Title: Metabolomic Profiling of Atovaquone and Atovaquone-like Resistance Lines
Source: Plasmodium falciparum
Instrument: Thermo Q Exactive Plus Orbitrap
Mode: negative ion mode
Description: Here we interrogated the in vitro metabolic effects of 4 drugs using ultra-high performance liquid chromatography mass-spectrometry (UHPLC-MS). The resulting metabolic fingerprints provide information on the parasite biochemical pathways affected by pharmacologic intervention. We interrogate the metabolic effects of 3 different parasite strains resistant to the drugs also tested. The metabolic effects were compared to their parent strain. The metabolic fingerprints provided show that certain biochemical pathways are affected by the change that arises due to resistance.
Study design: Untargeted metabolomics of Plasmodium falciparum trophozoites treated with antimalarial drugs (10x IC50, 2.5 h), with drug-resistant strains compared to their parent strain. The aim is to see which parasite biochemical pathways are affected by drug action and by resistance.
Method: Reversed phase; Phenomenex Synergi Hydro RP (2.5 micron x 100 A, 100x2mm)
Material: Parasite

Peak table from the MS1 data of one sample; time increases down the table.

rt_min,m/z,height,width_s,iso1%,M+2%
13.80,665.344,4.6e4,4,-,-
13.80,346.224,4.5e4,8,-,-
13.81,183.114,1.2e5,13,-,-
13.81,226.181,1.0e5,12,-,-
13.81,302.234,8.2e4,22,-,-
13.81,266.153,6.7e4,27,-,-
13.82,319.078,9.4e4,17,-,-
13.82,265.106,9.2e4,15,-,-
13.82,293.101,7.9e4,7,-,-
13.83,229.108,1.2e5,7,-,-
13.83,221.064,6.7e4,8,-,-
13.83,300.254,6.4e4,14,-,-
13.83,237.871,4.8e4,16,-,-
13.84,247.119,1.2e5,7,-,-
13.85,176.909,1.8e5,16,-,-
13.85,127.040,1.5e5,12,-,-
13.85,198.905,1.1e5,14,-,-
13.85,206.906,7.3e4,14,-,-
13.85,203.901,5.8e4,17,-,-
13.85,137.061,5.4e4,25,-,-
13.85,200.902,4.4e4,15,-,-
13.86,198.992,1.9e5,6,-,-
13.86,201.904,1.2e5,12,-,-
13.86,173.909,1.1e5,17,-,-
13.86,170.910,1.1e5,14,-,-
13.86,268.192,1.1e5,18,-,-
13.86,177.040,9.1e4,9,-,-
13.86,201.040,8.9e4,6,-,-
13.86,147.030,8.0e4,9,-,-
13.86,131.994,8.0e4,5,-,-
13.86,333.132,7.9e4,11,-,-
13.86,178.911,7.6e4,13,-,-
13.86,163.890,7.2e4,16,-,-
13.86,119.035,7.1e4,25,-,-
13.86,203.905,6.6e4,18,-,-
13.86,175.909,6.5e4,19,-,-
13.86,240.871,5.9e4,17,-,-
13.86,200.904,5.9e4,12,-,-
13.86,456.129,5.0e4,9,-,-
13.86,155.052,5.0e4,11,-,-
